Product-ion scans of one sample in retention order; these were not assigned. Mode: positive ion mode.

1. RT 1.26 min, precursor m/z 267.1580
mz = [97.068, 98.069, 111.047, 121.083, 137.090, 149.103, 194.946, 207.066, 231.142, 267.157]
intensity = [31, 34, 27, 27, 27, 43, 28, 39, 29, 100]

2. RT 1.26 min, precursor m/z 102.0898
mz = [79.022, 84.960, 88.020, 102.089]
intensity = [100, 42, 50, 82]

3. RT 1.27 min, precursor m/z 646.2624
mz = [149.061, 149.084, 150.063, 171.936, 217.070, 241.095, 268.073, 315.123, 332.144, 337.106]
intensity = [100, 15, 18, 16, 18, 17, 15, 34, 20, 63]

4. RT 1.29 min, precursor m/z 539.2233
mz = [100.073, 101.032, 149.064, 186.083, 225.108, 315.114, 315.203, 337.105, 338.109, 339.112]
intensity = [15, 17, 17, 15, 37, 15, 15, 100, 43, 30]

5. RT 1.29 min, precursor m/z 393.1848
mz = [123.077, 125.061, 163.076, 181.089, 183.103, 221.077, 233.077, 233.109, 234.079, 367.095]
intensity = [11, 11, 12, 11, 11, 12, 100, 12, 23, 11]

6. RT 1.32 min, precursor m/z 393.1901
mz = [135.966, 157.088, 207.035, 233.078, 233.118, 261.105, 285.056, 349.168, 385.667, 391.143]
intensity = [16, 22, 15, 100, 18, 20, 15, 15, 17, 17]

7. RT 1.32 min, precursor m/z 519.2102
mz = [188.073, 189.070, 193.061, 205.094, 269.096, 307.149, 337.103, 338.099, 356.096, 359.103]
intensity = [62, 33, 30, 59, 35, 49, 100, 35, 40, 31]

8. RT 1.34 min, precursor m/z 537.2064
mz = [197.084, 223.093, 225.107, 249.149, 305.135, 337.104, 337.148, 338.108, 366.144, 423.259]
intensity = [18, 22, 44, 21, 14, 100, 18, 20, 15, 20]

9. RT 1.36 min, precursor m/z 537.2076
mz = [217.102, 225.111, 241.101, 257.048, 337.105, 338.109, 347.154, 375.003, 395.010, 461.075]
intensity = [12, 21, 11, 12, 100, 12, 10, 10, 11, 13]

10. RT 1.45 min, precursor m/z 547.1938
mz = [201.103, 225.106, 233.076, 234.077, 306.178, 337.105, 338.109, 339.116, 407.055, 545.280]
intensity = [4, 5, 13, 5, 4, 100, 21, 5, 6, 4]

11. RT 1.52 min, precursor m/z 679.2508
mz = [149.057, 165.098, 191.218, 312.738, 337.105, 338.104, 339.105, 364.070, 365.135, 366.138]
intensity = [4, 5, 5, 5, 73, 11, 4, 4, 100, 38]

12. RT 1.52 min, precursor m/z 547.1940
mz = [208.112, 233.077, 234.083, 240.768, 296.759, 337.106, 337.157, 338.109, 386.214, 454.118]
intensity = [4, 17, 5, 3, 3, 100, 3, 21, 4, 3]

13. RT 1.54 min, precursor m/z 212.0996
mz = [98.052, 105.033, 106.036, 148.930, 149.060, 150.062, 159.118, 159.153, 171.134, 212.100]
intensity = [5, 55, 12, 5, 100, 8, 5, 6, 6, 5]

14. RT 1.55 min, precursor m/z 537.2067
mz = [137.013, 173.074, 197.017, 225.114, 236.047, 251.130, 277.095, 337.102, 337.205, 503.216]
intensity = [12, 10, 11, 13, 10, 10, 12, 100, 11, 10]

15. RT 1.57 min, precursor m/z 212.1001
mz = [105.034, 135.082, 135.119, 149.060, 150.064, 163.038, 167.073, 173.053, 193.091, 195.102]
intensity = [45, 5, 4, 100, 14, 4, 8, 5, 4, 7]

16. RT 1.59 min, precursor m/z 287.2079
mz = [95.051, 163.114, 167.109, 182.154, 184.179, 243.214, 253.222, 263.078, 269.266, 287.204]
intensity = [27, 30, 29, 31, 34, 27, 27, 33, 30, 100]

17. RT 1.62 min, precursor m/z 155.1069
mz = [93.066, 95.049, 95.089, 111.048, 112.129, 113.058, 127.076, 131.974, 147.141, 155.104]
intensity = [72, 76, 59, 67, 78, 64, 83, 85, 68, 100]

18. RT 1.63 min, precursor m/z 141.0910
mz = [81.071, 82.025, 95.084, 97.065, 116.966, 118.042, 123.083, 125.095, 130.049, 141.089]
intensity = [39, 39, 25, 87, 31, 14, 24, 24, 14, 100]

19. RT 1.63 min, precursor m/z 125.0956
mz = [97.068, 106.955, 107.084, 111.005, 125.094]
intensity = [30, 24, 33, 29, 100]

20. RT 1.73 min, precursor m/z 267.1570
mz = [85.100, 91.898, 95.046, 137.062, 149.064, 180.098, 182.096, 193.080, 209.039, 209.094]
intensity = [99, 90, 94, 100, 91, 94, 87, 84, 87, 89]

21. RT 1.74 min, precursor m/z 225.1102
mz = [127.076, 135.075, 139.114, 167.074, 167.184, 169.125, 178.132, 207.132, 209.148, 225.111]
intensity = [11, 12, 15, 11, 11, 14, 11, 12, 13, 100]

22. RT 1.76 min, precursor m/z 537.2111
mz = [121.067, 223.103, 225.110, 250.148, 261.131, 297.134, 337.104, 338.109, 339.115, 365.139]
intensity = [10, 12, 18, 10, 10, 13, 100, 26, 10, 20]

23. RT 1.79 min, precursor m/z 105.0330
mz = [104.090, 104.104, 105.034, 105.067, 105.082]
intensity = [8, 10, 100, 29, 15]

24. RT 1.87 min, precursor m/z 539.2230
mz = [149.058, 225.110, 309.092, 337.104, 338.108, 339.110, 349.116, 353.072, 365.124, 366.133]
intensity = [10, 23, 9, 100, 22, 8, 7, 7, 9, 8]

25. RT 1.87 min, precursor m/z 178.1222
mz = [76.042, 89.011, 99.084, 121.100, 125.098, 141.089, 142.096, 149.095, 160.077, 178.125]
intensity = [49, 38, 57, 40, 46, 35, 38, 40, 41, 100]

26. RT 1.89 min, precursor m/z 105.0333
mz = [91.023, 105.035]
intensity = [30, 100]

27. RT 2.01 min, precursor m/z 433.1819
mz = [89.063, 118.089, 223.095, 225.108, 233.078, 234.081, 235.096, 241.085, 260.065, 303.097]
intensity = [10, 13, 25, 25, 100, 41, 15, 11, 12, 11]

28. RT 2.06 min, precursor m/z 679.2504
mz = [295.856, 319.144, 337.105, 338.107, 363.271, 364.215, 365.137, 366.139, 367.147, 454.064]
intensity = [5, 5, 34, 19, 4, 4, 100, 30, 4, 4]

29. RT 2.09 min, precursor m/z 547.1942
mz = [85.030, 163.075, 233.080, 234.080, 321.314, 337.104, 338.107, 338.152, 339.114, 371.137]
intensity = [4, 6, 19, 5, 4, 100, 18, 4, 5, 5]

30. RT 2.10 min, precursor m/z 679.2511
mz = [149.059, 197.078, 337.106, 338.105, 348.092, 365.136, 366.138, 367.141, 445.241, 467.177]
intensity = [12, 5, 50, 12, 5, 100, 25, 10, 5, 6]

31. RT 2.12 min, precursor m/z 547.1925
mz = [170.070, 233.077, 275.192, 277.078, 283.119, 323.098, 337.105, 338.106, 339.103, 472.659]
intensity = [4, 17, 5, 5, 7, 5, 100, 21, 4, 5]

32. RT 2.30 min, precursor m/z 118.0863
mz = [110.982, 118.087]
intensity = [13, 100]

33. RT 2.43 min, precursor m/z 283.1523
mz = [83.053, 99.043, 197.014, 223.131, 247.133, 251.090, 259.022, 265.143, 267.158, 283.150]
intensity = [7, 10, 7, 10, 9, 10, 7, 14, 8, 100]

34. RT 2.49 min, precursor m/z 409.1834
mz = [135.114, 156.859, 169.078, 231.125, 233.077, 374.037, 393.119, 406.662, 407.185, 409.183]
intensity = [13, 11, 14, 14, 15, 12, 17, 12, 13, 100]

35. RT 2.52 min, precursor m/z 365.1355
mz = [123.081, 131.082, 137.059, 166.996, 167.070, 193.047, 207.109, 344.057, 345.128, 365.136]
intensity = [11, 11, 16, 12, 17, 11, 13, 12, 11, 100]

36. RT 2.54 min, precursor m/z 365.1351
mz = [167.035, 167.072, 191.031, 223.092, 232.109, 243.145, 265.116, 307.092, 346.718, 365.137]
intensity = [8, 10, 7, 8, 9, 7, 8, 10, 8, 100]

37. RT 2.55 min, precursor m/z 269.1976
mz = [88.943, 112.086, 113.094, 185.113, 209.114, 217.121, 250.076, 250.116, 259.169, 269.198]
intensity = [3, 51, 9, 3, 4, 3, 4, 5, 3, 100]

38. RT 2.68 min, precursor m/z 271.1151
mz = [100.082, 129.054, 219.103, 235.133, 237.106, 238.118, 253.144, 254.149, 255.124, 271.114]
intensity = [12, 12, 11, 10, 11, 14, 12, 12, 14, 100]

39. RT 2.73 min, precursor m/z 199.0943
mz = [119.086, 125.041, 135.116, 140.047, 155.066, 157.123, 163.075, 173.076, 181.082, 199.097]
intensity = [51, 41, 43, 41, 45, 46, 43, 46, 66, 100]

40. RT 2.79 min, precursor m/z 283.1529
mz = [95.048, 101.098, 112.087, 183.100, 189.088, 247.134, 255.057, 265.144, 267.164, 283.153]
intensity = [40, 30, 100, 40, 30, 42, 28, 52, 27, 99]

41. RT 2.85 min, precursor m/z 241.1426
mz = [97.068, 99.041, 149.097, 167.109, 179.108, 183.104, 187.114, 207.137, 223.130, 241.145]
intensity = [48, 63, 51, 61, 72, 61, 100, 83, 90, 92]

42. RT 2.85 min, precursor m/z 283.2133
mz = [99.042, 112.087, 113.091, 123.038, 172.131, 205.121, 265.144, 265.194, 267.170, 283.214]
intensity = [10, 78, 5, 4, 4, 4, 9, 4, 10, 100]

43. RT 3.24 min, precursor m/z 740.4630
mz = [123.079, 133.084, 153.088, 177.112, 364.222, 381.183, 409.215, 421.183, 723.436, 740.460]
intensity = [24, 34, 26, 44, 23, 23, 39, 25, 29, 100]

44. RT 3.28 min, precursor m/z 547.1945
mz = [181.047, 185.082, 233.078, 335.184, 337.105, 337.154, 338.110, 339.111]
intensity = [11, 3, 20, 7, 100, 4, 27, 6]

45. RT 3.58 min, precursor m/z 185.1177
mz = [99.082, 107.089, 111.121, 113.061, 121.102, 121.124, 123.139, 139.125, 167.109, 168.110]
intensity = [54, 97, 56, 57, 100, 53, 61, 53, 58, 54]

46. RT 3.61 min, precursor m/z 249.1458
mz = [137.101, 149.095, 157.101, 173.095, 211.142, 221.092, 230.090, 231.149, 232.137, 249.148]
intensity = [19, 21, 19, 18, 22, 19, 19, 19, 23, 100]

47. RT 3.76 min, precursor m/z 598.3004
mz = [184.074, 185.077, 598.300]
intensity = [100, 5, 56]

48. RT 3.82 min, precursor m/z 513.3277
mz = [112.084, 125.095, 181.051, 267.101, 307.156, 415.230, 417.240, 493.309, 495.327, 513.325]
intensity = [18, 13, 26, 12, 14, 16, 13, 14, 15, 100]

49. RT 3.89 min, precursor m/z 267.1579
mz = [107.087, 109.064, 123.088, 143.075, 204.131, 231.138, 247.245, 249.183, 250.148, 267.155]
intensity = [32, 25, 19, 20, 22, 22, 19, 37, 27, 100]

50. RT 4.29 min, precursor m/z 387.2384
mz = [111.079, 125.094, 173.119, 183.102, 227.126, 251.152, 351.224, 353.229, 368.240, 387.242]
intensity = [37, 38, 29, 43, 32, 30, 33, 39, 56, 100]

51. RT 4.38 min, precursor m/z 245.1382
mz = [83.051, 120.078, 125.094, 155.071, 167.096, 207.092, 211.099, 211.133, 229.135, 245.136]
intensity = [20, 18, 20, 19, 19, 20, 18, 27, 19, 100]

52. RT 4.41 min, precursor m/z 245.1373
mz = [97.103, 99.043, 153.097, 155.114, 164.113, 171.097, 175.122, 227.055, 229.146, 245.136]
intensity = [45, 72, 40, 48, 42, 63, 40, 37, 36, 100]

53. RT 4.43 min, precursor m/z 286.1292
mz = [93.067, 205.129, 213.076, 225.136, 235.208, 241.147, 251.202, 267.195, 269.207, 286.132]
intensity = [36, 40, 40, 55, 36, 38, 54, 60, 67, 100]

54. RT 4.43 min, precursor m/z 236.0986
mz = [125.094, 135.079, 137.139, 141.087, 175.072, 181.011, 189.047, 209.048, 229.063, 231.053]
intensity = [100, 32, 36, 34, 38, 33, 30, 58, 32, 36]

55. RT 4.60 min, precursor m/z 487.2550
mz = [171.102, 189.109, 207.098, 227.129, 233.079, 243.120, 245.139, 299.147, 451.260, 469.246]
intensity = [47, 46, 47, 97, 59, 43, 48, 42, 59, 100]

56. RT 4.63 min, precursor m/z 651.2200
mz = [123.081, 189.126, 227.128, 293.210, 337.105, 338.111, 339.112, 351.209, 615.370, 649.351]
intensity = [5, 5, 5, 6, 100, 20, 6, 7, 5, 11]

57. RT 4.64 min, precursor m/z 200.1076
mz = [99.048, 105.037, 107.072, 108.049, 121.100, 123.119, 140.043, 149.110, 180.089, 200.109]
intensity = [35, 30, 25, 22, 21, 25, 21, 23, 34, 100]

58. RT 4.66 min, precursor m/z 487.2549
mz = [121.069, 189.109, 227.126, 245.137, 451.229, 453.253, 468.279, 469.249, 485.121, 485.219]
intensity = [43, 65, 65, 59, 46, 53, 40, 48, 100, 47]

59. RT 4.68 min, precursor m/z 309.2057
mz = [125.099, 152.994, 153.056, 155.104, 181.073, 211.148, 291.195, 293.205, 307.189, 309.210]
intensity = [65, 47, 42, 65, 45, 47, 85, 100, 63, 52]

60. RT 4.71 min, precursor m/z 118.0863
mz = [112.036, 112.144, 118.088]
intensity = [21, 11, 100]

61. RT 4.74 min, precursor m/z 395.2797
mz = [125.096, 193.125, 209.115, 209.158, 359.261, 361.265, 376.201, 377.267, 377.320, 393.226]
intensity = [68, 43, 62, 37, 52, 46, 48, 100, 43, 36]

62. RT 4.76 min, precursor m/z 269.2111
mz = [97.099, 121.099, 135.082, 149.104, 167.143, 235.198, 251.204, 252.205, 253.177, 267.156]
intensity = [70, 54, 78, 49, 78, 55, 100, 49, 62, 59]

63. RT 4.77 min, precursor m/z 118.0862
mz = [117.078, 117.102, 118.086, 118.334, 118.379]
intensity = [16, 21, 100, 6, 8]

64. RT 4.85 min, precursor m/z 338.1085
mz = [139.092, 194.156, 216.090, 253.099, 287.158, 301.213, 303.234, 321.132, 336.224, 338.108]
intensity = [12, 11, 12, 11, 11, 15, 13, 11, 11, 100]

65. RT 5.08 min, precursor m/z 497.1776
mz = [231.140, 261.110, 315.168, 335.170, 436.285, 477.318, 481.252, 495.288, 495.322, 497.179]
intensity = [14, 39, 12, 12, 11, 12, 13, 19, 17, 100]

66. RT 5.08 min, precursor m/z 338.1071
mz = [94.077, 105.034, 153.085, 165.167, 184.075, 240.305, 275.967, 303.206, 321.110, 338.108]
intensity = [16, 15, 15, 14, 14, 14, 14, 14, 15, 100]

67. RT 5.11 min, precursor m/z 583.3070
mz = [127.076, 265.142, 267.154, 337.108, 347.184, 398.184, 562.337, 581.299, 581.305, 583.307]
intensity = [27, 23, 45, 44, 23, 23, 24, 43, 38, 100]

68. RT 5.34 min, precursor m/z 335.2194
mz = [119.094, 129.062, 149.059, 150.061, 151.061, 211.179, 275.195, 294.234, 321.385, 335.219]
intensity = [3, 3, 9, 5, 3, 3, 3, 4, 4, 100]

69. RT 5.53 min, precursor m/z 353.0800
mz = [109.067, 153.091, 163.145, 179.112, 184.063, 319.223, 337.241, 343.167, 351.214, 353.079]
intensity = [30, 30, 28, 30, 31, 28, 41, 27, 70, 100]

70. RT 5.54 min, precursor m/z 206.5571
mz = [105.033, 150.136, 163.112, 165.113, 178.999, 189.165, 195.049, 197.018, 204.055, 205.052]
intensity = [100, 30, 34, 32, 30, 35, 84, 31, 39, 30]

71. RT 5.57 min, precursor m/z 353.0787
mz = [89.060, 123.081, 129.074, 145.086, 159.103, 245.217, 319.228, 351.214, 351.248, 353.074]
intensity = [33, 32, 32, 35, 37, 34, 32, 74, 79, 100]

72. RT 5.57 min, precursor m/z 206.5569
mz = [105.035, 160.987, 165.111, 177.080, 178.999, 186.044, 189.047, 194.980, 195.048, 204.057]
intensity = [100, 27, 13, 11, 20, 20, 14, 17, 30, 13]

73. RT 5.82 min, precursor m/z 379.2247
mz = [150.055, 175.016, 193.026, 194.032, 249.092, 305.153, 337.103, 371.691, 377.225, 379.224]
intensity = [15, 96, 44, 17, 39, 24, 16, 14, 17, 100]

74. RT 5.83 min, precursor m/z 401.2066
mz = [149.059, 169.083, 181.072, 228.095, 255.165, 271.076, 281.243, 287.184, 399.287, 401.206]
intensity = [33, 19, 15, 15, 15, 23, 18, 15, 25, 100]

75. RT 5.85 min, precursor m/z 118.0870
mz = [117.087, 118.087, 118.284, 118.476]
intensity = [11, 100, 4, 6]

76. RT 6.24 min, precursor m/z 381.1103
mz = [107.084, 137.129, 145.105, 195.122, 241.122, 255.219, 321.238, 363.316, 379.231, 381.113]
intensity = [27, 32, 28, 44, 27, 28, 27, 31, 28, 100]

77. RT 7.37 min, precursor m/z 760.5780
mz = [133.087, 177.111, 187.111, 227.127, 279.090, 427.328, 445.232, 449.297, 758.505, 760.574]
intensity = [20, 11, 11, 11, 9, 9, 34, 11, 11, 100]

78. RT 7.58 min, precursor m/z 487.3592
mz = [299.266, 311.255, 427.305, 453.364, 454.368, 469.349, 484.297, 485.349, 485.412, 487.357]
intensity = [18, 16, 16, 22, 15, 17, 15, 33, 16, 100]

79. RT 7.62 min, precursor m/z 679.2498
mz = [184.071, 243.101, 247.201, 337.105, 338.106, 355.277, 365.137, 366.138, 367.140, 676.478]
intensity = [6, 5, 6, 52, 20, 4, 100, 30, 7, 4]

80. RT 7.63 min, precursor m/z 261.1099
mz = [119.933, 127.040, 129.040, 225.151, 227.178, 234.112, 237.145, 243.158, 253.260, 261.108]
intensity = [15, 13, 15, 14, 35, 15, 19, 16, 14, 100]

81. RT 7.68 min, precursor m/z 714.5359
mz = [133.086, 184.070, 227.130, 283.261, 284.269, 496.332, 532.498, 533.464, 712.525, 714.532]
intensity = [67, 23, 22, 100, 35, 20, 20, 19, 21, 55]

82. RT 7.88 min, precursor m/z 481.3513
mz = [125.093, 133.085, 210.850, 219.002, 296.283, 445.357, 465.376, 466.378, 479.333, 481.353]
intensity = [26, 16, 12, 15, 14, 12, 35, 25, 24, 100]

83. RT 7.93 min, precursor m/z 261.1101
mz = [100.968, 143.106, 169.088, 184.119, 205.015, 209.148, 233.131, 238.168, 258.785, 261.111]
intensity = [10, 15, 13, 9, 10, 7, 18, 17, 5, 100]

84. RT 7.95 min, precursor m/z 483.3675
mz = [125.095, 133.087, 171.102, 189.110, 262.894, 283.173, 465.373, 466.384, 481.352, 483.368]
intensity = [10, 20, 12, 13, 9, 12, 14, 14, 18, 100]

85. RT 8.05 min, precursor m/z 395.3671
mz = [111.119, 163.150, 181.054, 187.147, 195.123, 215.181, 377.328, 378.324, 393.346, 395.365]
intensity = [31, 34, 28, 29, 30, 28, 47, 47, 44, 100]

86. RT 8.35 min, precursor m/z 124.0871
mz = [107.058, 124.087]
intensity = [8, 100]

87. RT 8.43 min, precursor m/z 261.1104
mz = [81.074, 136.114, 143.103, 153.085, 184.100, 187.038, 202.826, 224.772, 235.959, 239.929]
intensity = [37, 97, 53, 74, 64, 100, 41, 71, 60, 77]

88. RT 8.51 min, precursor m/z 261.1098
mz = [90.978, 123.083, 148.092, 150.126, 180.877, 207.145, 215.124, 218.146, 227.166, 261.109]
intensity = [9, 13, 10, 14, 14, 15, 10, 12, 12, 100]

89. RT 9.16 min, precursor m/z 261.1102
mz = [91.014, 101.064, 148.012, 154.088, 162.997, 180.899, 191.143, 220.167, 250.987, 261.110]
intensity = [9, 12, 9, 9, 11, 11, 11, 9, 10, 100]

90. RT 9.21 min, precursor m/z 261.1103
mz = [120.938, 125.058, 129.058, 158.924, 163.112, 167.096, 203.149, 207.095, 218.119, 261.112]
intensity = [11, 10, 10, 12, 14, 11, 11, 12, 10, 100]

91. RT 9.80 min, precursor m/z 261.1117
mz = [117.055, 124.919, 155.079, 191.144, 194.109, 217.173, 225.157, 235.029, 244.114, 261.111]
intensity = [6, 7, 7, 7, 9, 6, 7, 9, 7, 100]

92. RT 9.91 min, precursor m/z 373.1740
mz = [149.061, 152.019, 208.031, 227.126, 261.111, 271.153, 299.108, 305.137, 343.176, 352.298]
intensity = [100, 39, 52, 42, 52, 65, 48, 47, 46, 45]

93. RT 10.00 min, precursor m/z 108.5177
mz = [86.006, 87.005, 87.090, 90.946, 96.009, 97.013, 98.012, 99.011, 99.917, 99.952]
intensity = [16, 100, 7, 10, 43, 19, 42, 14, 7, 9]

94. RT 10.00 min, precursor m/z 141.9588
mz = [84.940, 84.960, 97.969, 101.070, 112.954, 125.096, 128.951, 131.974, 138.949, 141.957]
intensity = [55, 57, 64, 53, 55, 53, 49, 53, 69, 100]

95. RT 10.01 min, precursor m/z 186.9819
mz = [97.099, 109.104, 116.952, 118.949, 118.967, 128.986, 135.975, 163.964, 171.978, 173.996]
intensity = [43, 46, 45, 100, 58, 86, 46, 66, 43, 54]

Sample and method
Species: Homo sapiens
Instrument: maXis
Preparation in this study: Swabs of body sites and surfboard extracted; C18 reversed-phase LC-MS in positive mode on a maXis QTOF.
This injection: method: C18 reversed phase, positive mode, maXis; material: skin swab: Naval
Data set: Surferbiome Ireland
Keywords: surfer, american gut
Repository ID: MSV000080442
